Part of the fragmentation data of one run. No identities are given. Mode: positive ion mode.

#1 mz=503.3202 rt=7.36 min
moz:501.356, h:100
moz:503.323, h:27
moz:467.308, h:11
moz:500.379, h:7
moz:467.807, h:5
moz:131.076, h:3

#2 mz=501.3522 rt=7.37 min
moz:501.356, h:100
moz:499.377, h:42
moz:467.309, h:11
moz:467.811, h:7
moz:498.343, h:4
moz:499.276, h:4
moz:468.316, h:4
moz:413.302, h:2
moz:461.263, h:2

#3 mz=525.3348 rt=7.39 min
moz:525.335, h:100
moz:184.076, h:33
moz:341.308, h:7
moz:496.329, h:6
moz:104.111, h:5
moz:447.266, h:4
moz:142.943, h:3
moz:389.218, h:3
moz:506.361, h:3
moz:173.026, h:3

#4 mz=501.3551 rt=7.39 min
moz:501.355, h:100
moz:499.379, h:70
moz:467.312, h:26
moz:467.810, h:14
moz:208.101, h:12
moz:498.364, h:8
moz:468.312, h:5
moz:154.089, h:5
moz:131.075, h:4
moz:469.281, h:4

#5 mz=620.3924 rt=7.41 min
moz:620.394, h:100
moz:584.383, h:24
moz:131.075, h:16
moz:584.886, h:12
moz:585.386, h:9
moz:321.244, h:4
moz:117.095, h:3
moz:175.139, h:3
moz:617.404, h:3
moz:259.140, h:3

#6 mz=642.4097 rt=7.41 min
moz:642.408, h:100
moz:606.398, h:12
moz:606.899, h:12
moz:469.366, h:11
moz:131.075, h:8
moz:165.095, h:7
moz:357.232, h:3
moz:339.224, h:3
moz:607.406, h:3
moz:539.272, h:2

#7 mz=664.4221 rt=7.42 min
moz:664.422, h:100
moz:131.075, h:12
moz:628.406, h:11
moz:628.914, h:6
moz:175.136, h:5
moz:661.457, h:4
moz:103.081, h:3
moz:662.461, h:3
moz:133.090, h:3
moz:389.257, h:3

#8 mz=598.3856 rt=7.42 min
moz:598.382, h:100
moz:562.372, h:19
moz:562.873, h:15
moz:131.076, h:14
moz:563.376, h:6
moz:201.101, h:3
moz:103.080, h:2
moz:99.086, h:2
moz:279.231, h:2
moz:462.267, h:2

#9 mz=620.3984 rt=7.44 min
moz:620.395, h:100
moz:584.387, h:9
moz:584.891, h:8
moz:131.075, h:7
moz:117.095, h:4
moz:103.080, h:3
moz:175.136, h:3
moz:617.397, h:2
moz:585.383, h:2
moz:321.245, h:2

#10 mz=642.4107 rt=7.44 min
moz:642.409, h:100
moz:606.396, h:5
moz:469.368, h:5
moz:606.897, h:5
moz:117.096, h:5
moz:131.075, h:4
moz:607.402, h:2
moz:165.092, h:2
moz:613.406, h:2
moz:175.137, h:2

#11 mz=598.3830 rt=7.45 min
moz:598.382, h:100
moz:562.372, h:13
moz:562.873, h:7
moz:131.075, h:3
moz:569.379, h:3
moz:117.096, h:3
moz:175.139, h:3
moz:563.365, h:2
moz:562.324, h:1
moz:109.109, h:1

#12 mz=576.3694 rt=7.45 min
moz:576.370, h:100
moz:540.359, h:18
moz:540.861, h:11
moz:131.074, h:10
moz:117.096, h:4
moz:573.358, h:4
moz:357.254, h:3
moz:233.177, h:3
moz:541.363, h:3
moz:541.860, h:2

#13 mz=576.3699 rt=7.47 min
moz:576.369, h:100
moz:540.865, h:7
moz:540.355, h:6
moz:131.073, h:4
moz:117.095, h:3
moz:547.870, h:3
moz:175.135, h:2
moz:573.393, h:2
moz:541.367, h:2
moz:574.344, h:2

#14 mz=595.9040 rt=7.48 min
moz:117.095, h:100
moz:562.372, h:79
moz:569.378, h:54
moz:175.136, h:46
moz:131.073, h:43
moz:103.043, h:41
moz:233.177, h:33
moz:419.234, h:28
moz:535.310, h:28
moz:562.871, h:27

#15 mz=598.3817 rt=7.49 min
moz:598.382, h:100
moz:569.379, h:3
moz:175.137, h:3
moz:117.096, h:2
moz:562.369, h:2
moz:569.880, h:2
moz:593.344, h:2
moz:562.868, h:1
moz:233.178, h:1
moz:535.309, h:1

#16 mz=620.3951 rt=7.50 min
moz:620.394, h:100
moz:117.096, h:4
moz:591.396, h:2
moz:165.093, h:2
moz:579.334, h:2
moz:103.045, h:2
moz:584.382, h:2
moz:584.877, h:2
moz:99.086, h:2
moz:405.211, h:1

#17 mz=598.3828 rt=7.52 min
moz:598.382, h:100
moz:569.378, h:2
moz:361.184, h:2
moz:419.224, h:2
moz:596.336, h:2
moz:569.880, h:2
moz:477.266, h:2
moz:117.096, h:2
moz:103.045, h:1
moz:562.370, h:1

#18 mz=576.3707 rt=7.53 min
moz:576.369, h:100
moz:117.095, h:3
moz:547.368, h:2
moz:540.353, h:2
moz:276.065, h:1
moz:313.198, h:1
moz:549.325, h:1
moz:375.201, h:1
moz:433.242, h:1
moz:389.250, h:1

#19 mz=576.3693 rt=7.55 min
moz:576.369, h:100
moz:117.097, h:3
moz:547.371, h:3
moz:433.243, h:2
moz:549.333, h:2
moz:375.198, h:2
moz:175.135, h:1
moz:540.352, h:1
moz:103.043, h:1
moz:547.871, h:1

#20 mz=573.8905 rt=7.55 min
moz:117.096, h:100
moz:433.243, h:49
moz:103.043, h:48
moz:540.356, h:47
moz:175.137, h:47
moz:276.070, h:44
moz:547.872, h:42
moz:313.203, h:42
moz:375.200, h:41
moz:547.365, h:40

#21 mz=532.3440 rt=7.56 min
moz:532.343, h:100
moz:496.330, h:42
moz:496.833, h:25
moz:497.334, h:10
moz:131.073, h:6
moz:175.132, h:4
moz:327.185, h:3
moz:529.339, h:3
moz:103.079, h:3
moz:447.292, h:3

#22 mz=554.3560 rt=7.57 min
moz:554.356, h:100
moz:525.360, h:4
moz:117.095, h:3
moz:518.843, h:3
moz:175.137, h:3
moz:389.216, h:3
moz:518.348, h:2
moz:525.851, h:2
moz:157.126, h:2
moz:142.030, h:2

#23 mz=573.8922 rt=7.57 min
moz:117.096, h:100
moz:547.373, h:61
moz:375.203, h:56
moz:547.859, h:51
moz:549.324, h:49
moz:491.279, h:44
moz:540.860, h:43
moz:103.043, h:41
moz:313.202, h:40
moz:572.338, h:40

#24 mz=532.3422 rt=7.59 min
moz:532.341, h:100
moz:496.333, h:41
moz:496.834, h:28
moz:497.331, h:6
moz:131.075, h:6
moz:496.286, h:6
moz:117.094, h:5

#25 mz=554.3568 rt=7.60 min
moz:554.356, h:100
moz:525.857, h:4
moz:525.355, h:4
moz:117.096, h:3
moz:389.216, h:3
moz:526.355, h:2
moz:518.334, h:2
moz:175.137, h:2
moz:518.846, h:1
moz:331.182, h:1

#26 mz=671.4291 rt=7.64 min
moz:671.430, h:100
moz:117.095, h:6
moz:131.075, h:5
moz:175.135, h:5
moz:635.920, h:5
moz:635.427, h:4
moz:233.175, h:3
moz:642.928, h:3
moz:642.440, h:2
moz:333.148, h:2

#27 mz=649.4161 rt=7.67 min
moz:649.416, h:100
moz:117.096, h:6
moz:335.257, h:4
moz:613.411, h:3
moz:233.176, h:2
moz:175.136, h:2
moz:131.076, h:2
moz:103.044, h:2
moz:613.896, h:2
moz:637.381, h:2

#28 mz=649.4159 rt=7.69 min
moz:649.416, h:100
moz:117.097, h:5
moz:175.137, h:4
moz:620.419, h:2
moz:620.914, h:2
moz:637.377, h:2
moz:335.256, h:2
moz:521.295, h:2
moz:99.086, h:2
moz:313.204, h:2

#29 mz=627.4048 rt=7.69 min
moz:627.403, h:100
moz:117.096, h:4
moz:175.136, h:3
moz:419.228, h:2
moz:598.402, h:1
moz:593.349, h:1
moz:598.904, h:1
moz:233.177, h:1
moz:389.252, h:1
moz:131.074, h:1

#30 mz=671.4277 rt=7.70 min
moz:671.428, h:100
moz:117.097, h:6
moz:175.134, h:3
moz:623.366, h:3
moz:642.433, h:2
moz:391.194, h:2
moz:99.086, h:2
moz:103.044, h:2
moz:233.176, h:2
moz:313.199, h:2

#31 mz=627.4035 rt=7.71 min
moz:627.403, h:100
moz:117.096, h:3
moz:175.137, h:2
moz:419.227, h:2
moz:535.312, h:2
moz:103.045, h:2
moz:361.188, h:2
moz:598.402, h:2
moz:477.267, h:1
moz:593.350, h:1

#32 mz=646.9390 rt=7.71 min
moz:643.426, h:100
moz:117.095, h:82
moz:175.138, h:57
moz:637.386, h:46
moz:471.385, h:41
moz:131.073, h:41
moz:620.415, h:40
moz:643.935, h:39
moz:103.043, h:37
moz:645.381, h:35

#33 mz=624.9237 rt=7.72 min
moz:622.030, h:100
moz:117.095, h:94
moz:621.417, h:62
moz:175.137, h:57
moz:598.395, h:45
moz:103.045, h:40
moz:389.255, h:39
moz:313.202, h:35
moz:593.350, h:33
moz:598.901, h:33

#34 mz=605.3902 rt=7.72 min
moz:605.390, h:100
moz:165.095, h:8
moz:175.137, h:3
moz:117.095, h:3
moz:576.384, h:2
moz:491.285, h:2
moz:549.326, h:2
moz:433.247, h:2
moz:99.087, h:2
moz:375.202, h:2

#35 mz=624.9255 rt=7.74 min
moz:622.032, h:100
moz:117.096, h:70
moz:419.227, h:61
moz:621.415, h:61
moz:598.403, h:52
moz:175.137, h:47
moz:361.185, h:39
moz:535.311, h:38
moz:103.044, h:35
moz:593.357, h:34

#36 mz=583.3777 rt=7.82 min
moz:583.378, h:100
moz:117.096, h:4
moz:554.378, h:4
moz:389.217, h:3
moz:505.304, h:2
moz:554.880, h:2
moz:175.137, h:2
moz:447.265, h:2
moz:389.251, h:2
moz:339.292, h:2

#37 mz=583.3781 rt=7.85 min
moz:583.377, h:100
moz:554.377, h:4
moz:117.095, h:3
moz:563.350, h:3
moz:554.877, h:3
moz:505.305, h:2
moz:389.218, h:2
moz:331.176, h:2
moz:175.138, h:2
moz:175.100, h:2

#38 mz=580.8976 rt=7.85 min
moz:554.372, h:100
moz:554.878, h:59
moz:389.220, h:57
moz:117.096, h:55
moz:447.263, h:54
moz:577.392, h:38
moz:117.059, h:37
moz:331.179, h:36
moz:563.342, h:36
moz:233.180, h:33

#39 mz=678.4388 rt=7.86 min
moz:678.438, h:100
moz:676.423, h:14
moz:131.075, h:6
moz:642.428, h:4
moz:175.135, h:4
moz:117.096, h:3
moz:642.925, h:2
moz:675.446, h:2
moz:233.179, h:2
moz:649.938, h:2

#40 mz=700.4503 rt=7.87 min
moz:700.451, h:100
moz:117.096, h:6
moz:175.136, h:3
moz:233.180, h:3
moz:186.129, h:3
moz:623.361, h:2
moz:681.404, h:2
moz:99.086, h:2
moz:671.440, h:2
moz:333.158, h:2

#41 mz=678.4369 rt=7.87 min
moz:678.437, h:100
moz:676.418, h:9
moz:175.136, h:6
moz:117.095, h:5
moz:131.074, h:3
moz:463.253, h:3
moz:115.082, h:2
moz:675.435, h:2
moz:233.179, h:2
moz:347.172, h:2

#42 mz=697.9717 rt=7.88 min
moz:694.462, h:100
moz:117.096, h:79
moz:175.138, h:75
moz:233.180, h:49
moz:103.045, h:41
moz:671.435, h:39
moz:681.405, h:36
moz:157.126, h:33
moz:99.086, h:32
moz:694.966, h:31

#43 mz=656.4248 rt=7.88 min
moz:656.423, h:100
moz:117.096, h:4
moz:131.074, h:3
moz:175.140, h:3
moz:651.396, h:2
moz:233.177, h:2
moz:620.412, h:2
moz:627.922, h:2
moz:620.922, h:2
moz:653.405, h:1

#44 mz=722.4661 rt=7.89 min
moz:722.464, h:100
moz:117.095, h:6
moz:175.138, h:5
moz:87.051, h:3
moz:131.074, h:3
moz:389.257, h:2
moz:99.085, h:2
moz:447.298, h:2
moz:551.307, h:2
moz:157.108, h:2

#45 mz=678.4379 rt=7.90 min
moz:678.437, h:100
moz:117.096, h:6
moz:175.137, h:3
moz:676.414, h:2
moz:649.932, h:2
moz:521.294, h:2
moz:131.075, h:2
moz:447.297, h:2
moz:579.337, h:2
moz:103.043, h:2

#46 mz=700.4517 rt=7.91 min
moz:700.449, h:100
moz:117.096, h:5
moz:175.137, h:3
moz:681.405, h:3
moz:671.448, h:2
moz:233.174, h:2
moz:507.288, h:2
moz:157.110, h:2
moz:389.251, h:2
moz:313.203, h:2

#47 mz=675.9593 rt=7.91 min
moz:117.095, h:100
moz:672.451, h:97
moz:175.136, h:71
moz:672.944, h:51
moz:649.435, h:48
moz:233.178, h:46
moz:463.251, h:43
moz:131.075, h:40
moz:103.044, h:38
moz:157.129, h:36

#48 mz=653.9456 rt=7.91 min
moz:117.095, h:100
moz:175.137, h:92
moz:627.422, h:59
moz:477.269, h:55
moz:233.178, h:54
moz:389.253, h:52
moz:419.228, h:39
moz:651.418, h:37
moz:447.291, h:36
moz:627.926, h:35

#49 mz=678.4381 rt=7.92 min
moz:678.438, h:100
moz:117.095, h:6
moz:175.137, h:4
moz:389.252, h:2
moz:676.417, h:2
moz:313.199, h:2
moz:649.938, h:2
moz:233.177, h:2
moz:637.371, h:2
moz:405.212, h:2

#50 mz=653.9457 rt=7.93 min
moz:117.095, h:100
moz:175.137, h:78
moz:650.434, h:55
moz:103.044, h:42
moz:627.420, h:39
moz:477.267, h:38
moz:186.127, h:37
moz:419.227, h:37
moz:361.186, h:34
moz:651.385, h:32

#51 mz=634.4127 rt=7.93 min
moz:634.411, h:100
moz:117.097, h:5
moz:175.139, h:3
moz:375.202, h:3
moz:605.415, h:3
moz:549.327, h:2
moz:433.239, h:2
moz:233.177, h:2
moz:103.044, h:1
moz:99.084, h:1

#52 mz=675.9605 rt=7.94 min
moz:117.096, h:100
moz:672.451, h:89
moz:175.137, h:83
moz:672.944, h:47
moz:637.382, h:39
moz:103.045, h:39
moz:649.442, h:32
moz:233.180, h:32
moz:447.297, h:30
moz:163.101, h:28

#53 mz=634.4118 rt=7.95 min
moz:634.410, h:100
moz:117.096, h:4
moz:175.136, h:4
moz:491.284, h:2
moz:605.410, h:2
moz:375.201, h:2
moz:433.242, h:2
moz:549.326, h:2
moz:605.912, h:2
moz:103.043, h:2

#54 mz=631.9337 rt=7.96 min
moz:117.096, h:100
moz:175.137, h:76
moz:375.201, h:62
moz:605.408, h:57
moz:491.285, h:53
moz:103.043, h:45
moz:255.164, h:40
moz:233.177, h:40
moz:433.239, h:39
moz:605.905, h:37

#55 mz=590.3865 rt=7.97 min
moz:590.383, h:100
moz:554.371, h:40
moz:554.877, h:30
moz:555.370, h:9
moz:131.074, h:5
moz:117.097, h:5
moz:532.682, h:5
moz:587.384, h:4
moz:519.310, h:4
moz:233.180, h:3

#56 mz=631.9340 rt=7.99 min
moz:628.418, h:100
moz:117.095, h:96
moz:175.139, h:80
moz:605.409, h:74
moz:607.365, h:65
moz:628.923, h:62
moz:389.251, h:53
moz:375.204, h:51
moz:549.319, h:49
moz:161.087, h:48

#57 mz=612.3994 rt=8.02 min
moz:612.397, h:100
moz:583.395, h:5
moz:117.096, h:4
moz:175.135, h:3
moz:563.337, h:2
moz:447.261, h:2
moz:331.176, h:2
moz:584.397, h:2
moz:583.901, h:2
moz:389.212, h:2

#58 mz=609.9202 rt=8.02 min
moz:117.095, h:100
moz:583.397, h:98
moz:175.137, h:69
moz:563.341, h:51
moz:606.405, h:49
moz:389.253, h:43
moz:583.898, h:42
moz:331.175, h:41
moz:233.179, h:39
moz:576.389, h:38

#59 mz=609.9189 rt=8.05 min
moz:117.096, h:100
moz:583.397, h:83
moz:175.137, h:69
moz:447.256, h:60
moz:606.907, h:57
moz:606.414, h:47
moz:583.899, h:45
moz:175.101, h:41
moz:505.296, h:33
moz:117.058, h:32

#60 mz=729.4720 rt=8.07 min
moz:729.471, h:100
moz:117.096, h:7
moz:175.136, h:6
moz:186.128, h:3
moz:681.405, h:3
moz:507.281, h:3
moz:233.180, h:3
moz:565.320, h:2
moz:215.149, h:2
moz:313.201, h:2

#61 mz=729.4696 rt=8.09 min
moz:729.472, h:100
moz:117.095, h:6
moz:175.137, h:5
moz:681.403, h:3
moz:389.251, h:2
moz:313.201, h:2
moz:233.177, h:2
moz:157.111, h:2
moz:565.318, h:2
moz:157.123, h:2

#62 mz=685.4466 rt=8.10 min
moz:685.445, h:100
moz:117.096, h:4
moz:175.136, h:4
moz:233.180, h:3
moz:361.186, h:2
moz:389.255, h:2
moz:186.127, h:2
moz:157.129, h:2
moz:535.302, h:2
moz:447.295, h:2

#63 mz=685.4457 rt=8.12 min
moz:685.444, h:100
moz:175.138, h:3
moz:117.096, h:3
moz:186.129, h:3
moz:419.228, h:3
moz:233.176, h:2
moz:477.271, h:2
moz:593.353, h:2
moz:535.306, h:2
moz:157.108, h:2

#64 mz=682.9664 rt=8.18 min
moz:679.455, h:100
moz:679.956, h:67
moz:175.138, h:38
moz:117.094, h:32
moz:389.254, h:24
moz:477.267, h:23
moz:233.177, h:21
moz:505.330, h:20
moz:593.342, h:20
moz:419.227, h:18

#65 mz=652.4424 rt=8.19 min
moz:337.274, h:100
moz:103.044, h:56
moz:117.097, h:56
moz:649.419, h:50
moz:549.324, h:37
moz:175.137, h:36
moz:648.911, h:29
moz:607.364, h:29
moz:433.245, h:26
moz:157.129, h:24

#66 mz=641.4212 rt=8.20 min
moz:641.419, h:100
moz:612.419, h:5
moz:175.137, h:4
moz:117.096, h:3
moz:233.179, h:3
moz:612.913, h:3
moz:447.250, h:2
moz:115.079, h:2
moz:613.417, h:2
moz:389.221, h:2

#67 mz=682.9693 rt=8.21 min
moz:679.460, h:100
moz:679.961, h:32
moz:117.096, h:25
moz:680.451, h:14
moz:175.137, h:13
moz:87.050, h:13
moz:157.126, h:13
moz:477.270, h:11
moz:115.080, h:11
moz:593.358, h:11

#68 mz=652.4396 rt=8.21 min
moz:650.408, h:100
moz:117.095, h:95
moz:337.269, h:91
moz:649.409, h:78
moz:648.918, h:74
moz:607.373, h:70
moz:389.249, h:65
moz:175.135, h:54
moz:103.040, h:48
moz:649.910, h:46

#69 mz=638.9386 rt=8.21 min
moz:117.096, h:100
moz:612.416, h:83
moz:635.435, h:67
moz:175.136, h:61
moz:389.217, h:42
moz:612.919, h:42
moz:505.301, h:41
moz:621.378, h:40
moz:389.255, h:38
moz:635.399, h:38

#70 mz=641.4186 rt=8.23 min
moz:641.420, h:100
moz:117.096, h:4
moz:612.421, h:4
moz:612.922, h:3
moz:621.385, h:3
moz:175.136, h:3
moz:563.343, h:3
moz:389.213, h:3
moz:447.265, h:2
moz:389.257, h:2

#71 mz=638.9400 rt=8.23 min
moz:117.097, h:100
moz:635.432, h:81
moz:621.385, h:51
moz:612.416, h:48
moz:447.258, h:48
moz:612.919, h:46
moz:175.138, h:39
moz:635.740, h:37
moz:636.068, h:37
moz:563.348, h:35

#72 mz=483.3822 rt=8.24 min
moz:483.383, h:100
moz:481.366, h:51

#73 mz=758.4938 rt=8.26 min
moz:758.492, h:100
moz:175.137, h:5
moz:117.095, h:4
moz:447.299, h:4
moz:186.128, h:3
moz:739.445, h:3
moz:233.177, h:3
moz:507.277, h:3
moz:157.125, h:2
moz:681.408, h:2

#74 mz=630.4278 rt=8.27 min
moz:117.096, h:100
moz:621.383, h:79
moz:505.307, h:73
moz:447.257, h:73
moz:117.060, h:71
moz:157.126, h:69
moz:627.407, h:63
moz:133.090, h:59
moz:563.346, h:57
moz:175.136, h:55

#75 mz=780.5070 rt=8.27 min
moz:780.507, h:100
moz:117.095, h:11
moz:175.136, h:6
moz:233.179, h:4
moz:186.130, h:3
moz:725.438, h:3
moz:115.082, h:3
moz:99.087, h:3
moz:157.106, h:3
moz:157.127, h:3

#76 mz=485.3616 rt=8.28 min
moz:485.363, h:100
moz:483.382, h:25

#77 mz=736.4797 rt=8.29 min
moz:736.481, h:100
moz:117.096, h:8
moz:175.137, h:5
moz:233.178, h:3
moz:157.108, h:3
moz:186.129, h:3
moz:579.330, h:2
moz:447.297, h:2
moz:389.250, h:2
moz:347.167, h:2

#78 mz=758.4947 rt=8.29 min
moz:758.492, h:100
moz:175.137, h:7
moz:117.095, h:5
moz:389.254, h:4
moz:739.443, h:3
moz:447.298, h:3
moz:115.080, h:3
moz:565.317, h:3
moz:186.128, h:3
moz:103.044, h:3

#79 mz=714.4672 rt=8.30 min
moz:714.467, h:100
moz:175.136, h:5
moz:117.096, h:5
moz:157.109, h:3
moz:419.226, h:3
moz:233.177, h:2
moz:535.310, h:2
moz:389.256, h:2
moz:99.086, h:2
moz:103.045, h:2

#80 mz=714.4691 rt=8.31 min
moz:714.467, h:100
moz:117.096, h:6
moz:175.138, h:4
moz:651.393, h:3
moz:233.180, h:3
moz:99.086, h:2
moz:709.436, h:2
moz:419.228, h:2
moz:447.297, h:2
moz:389.256, h:2

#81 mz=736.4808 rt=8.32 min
moz:736.481, h:100
moz:117.096, h:8
moz:175.138, h:5
moz:447.294, h:4
moz:637.379, h:3
moz:186.128, h:3
moz:389.254, h:3
moz:157.107, h:3
moz:695.419, h:3
moz:233.179, h:2

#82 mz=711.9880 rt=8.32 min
moz:117.096, h:100
moz:175.138, h:87
moz:233.177, h:47
moz:651.389, h:45
moz:361.187, h:45
moz:103.043, h:44
moz:389.256, h:39
moz:593.354, h:38
moz:157.108, h:37
moz:419.221, h:36

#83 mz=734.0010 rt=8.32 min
moz:117.095, h:100
moz:730.492, h:76
moz:175.138, h:56
moz:730.996, h:50
moz:447.292, h:40
moz:233.177, h:39
moz:103.043, h:37
moz:389.252, h:36
moz:99.085, h:35
moz:405.213, h:32

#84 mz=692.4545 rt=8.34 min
moz:692.453, h:100
moz:117.095, h:4
moz:175.137, h:4
moz:186.130, h:3
moz:103.045, h:2
moz:389.253, h:2
moz:665.411, h:2
moz:233.180, h:2
moz:433.245, h:2
moz:157.126, h:2

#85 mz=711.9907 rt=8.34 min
moz:117.096, h:100
moz:175.136, h:82
moz:709.447, h:60
moz:708.477, h:49
moz:233.178, h:43
moz:709.132, h:39
moz:389.251, h:38
moz:593.349, h:35
moz:157.126, h:31
moz:186.127, h:30

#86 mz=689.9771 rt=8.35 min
moz:117.096, h:100
moz:175.137, h:66
moz:233.177, h:39
moz:665.407, h:39
moz:99.086, h:39
moz:447.295, h:38
moz:491.283, h:36
moz:549.323, h:36
moz:103.043, h:35
moz:375.202, h:34

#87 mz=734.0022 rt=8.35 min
moz:730.495, h:100
moz:730.992, h:58
moz:117.096, h:58
moz:175.137, h:31
moz:389.255, h:25
moz:729.994, h:25
moz:157.109, h:23
moz:108.090, h:22
moz:731.490, h:21
moz:103.043, h:20

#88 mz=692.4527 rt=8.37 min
moz:692.453, h:100
moz:117.096, h:5
moz:175.136, h:4
moz:549.322, h:3
moz:375.201, h:3
moz:433.243, h:3
moz:233.179, h:3
moz:665.409, h:2
moz:389.255, h:2
moz:186.128, h:2

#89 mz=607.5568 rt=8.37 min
moz:369.354, h:100
moz:370.357, h:33
moz:135.122, h:15
moz:203.184, h:15
moz:285.260, h:13
moz:149.136, h:13
moz:257.231, h:13
moz:189.166, h:12
moz:606.049, h:12
moz:123.121, h:11

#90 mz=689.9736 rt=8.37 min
moz:117.095, h:100
moz:175.137, h:62
moz:686.464, h:51
moz:103.044, h:48
moz:233.177, h:36
moz:186.128, h:35
moz:665.415, h:34
moz:686.972, h:32
moz:491.283, h:31
moz:375.203, h:30

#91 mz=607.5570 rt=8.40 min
moz:369.354, h:100
moz:370.356, h:31
moz:189.168, h:17
moz:163.152, h:16
moz:217.199, h:16
moz:205.198, h:15
moz:285.261, h:15
moz:149.136, h:15
moz:203.183, h:13
moz:137.136, h:12

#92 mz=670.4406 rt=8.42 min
moz:670.439, h:100
moz:117.096, h:4
moz:175.137, h:4
moz:505.305, h:3
moz:389.214, h:3
moz:389.252, h:3
moz:641.437, h:3
moz:621.380, h:3
moz:641.941, h:3
moz:447.263, h:2

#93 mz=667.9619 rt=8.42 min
moz:665.099, h:100
moz:664.763, h:85
moz:665.429, h:68
moz:117.096, h:67
moz:175.137, h:43
moz:505.301, h:36
moz:641.434, h:34
moz:117.058, h:34
moz:233.176, h:31
moz:389.251, h:30

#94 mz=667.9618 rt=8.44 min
moz:665.094, h:100
moz:664.760, h:87
moz:117.095, h:81
moz:665.434, h:81
moz:175.136, h:59
moz:664.457, h:49
moz:641.437, h:39
moz:641.938, h:36
moz:665.765, h:34
moz:233.179, h:32

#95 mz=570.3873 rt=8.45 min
moz:389.253, h:100
moz:117.095, h:98
moz:567.340, h:96
moz:447.298, h:78
moz:175.136, h:58
moz:133.091, h:58
moz:393.214, h:58
moz:313.203, h:48
moz:509.300, h:46
moz:157.128, h:37

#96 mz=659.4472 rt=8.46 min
moz:117.096, h:100
moz:175.138, h:49
moz:505.300, h:46
moz:117.060, h:45
moz:447.261, h:43
moz:563.344, h:40
moz:233.180, h:39
moz:115.080, h:32
moz:505.338, h:31
moz:99.084, h:31

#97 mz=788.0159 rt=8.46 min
moz:788.014, h:100
moz:117.096, h:10
moz:175.136, h:8
moz:186.129, h:6
moz:389.253, h:5
moz:739.450, h:4
moz:99.085, h:4
moz:369.352, h:4
moz:447.295, h:4
moz:449.236, h:3

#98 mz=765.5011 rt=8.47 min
moz:765.500, h:100
moz:117.096, h:7
moz:175.137, h:6
moz:753.459, h:4
moz:389.252, h:4
moz:695.419, h:4
moz:186.127, h:3
moz:233.180, h:3
moz:447.292, h:3
moz:99.085, h:3

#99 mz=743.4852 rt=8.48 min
moz:743.487, h:100
moz:175.137, h:7
moz:117.095, h:6
moz:186.128, h:4
moz:389.254, h:4
moz:157.106, h:3
moz:233.176, h:3
moz:651.394, h:3
moz:419.228, h:3
moz:103.043, h:3

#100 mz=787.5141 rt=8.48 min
moz:787.512, h:100
moz:175.137, h:9
moz:117.095, h:9
moz:186.128, h:4
moz:233.178, h:4
moz:447.294, h:4
moz:389.255, h:4
moz:157.126, h:4
moz:99.085, h:3
moz:157.107, h:3

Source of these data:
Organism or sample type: Mus musculus
Acquired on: impact
Study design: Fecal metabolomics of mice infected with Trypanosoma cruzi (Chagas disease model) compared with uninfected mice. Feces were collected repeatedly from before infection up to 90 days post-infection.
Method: LC-MS C18 positive ESI, maXis Impact
Infection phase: post
Material: feces
Treatment: Trypanosoma cruzi infection (CL+Luc)
Latitude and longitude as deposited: 32.84 N, 117.26 W
Time: day 64 post-infection
Extract: 50% methanol
Health: Chagas disease (infected)
Repository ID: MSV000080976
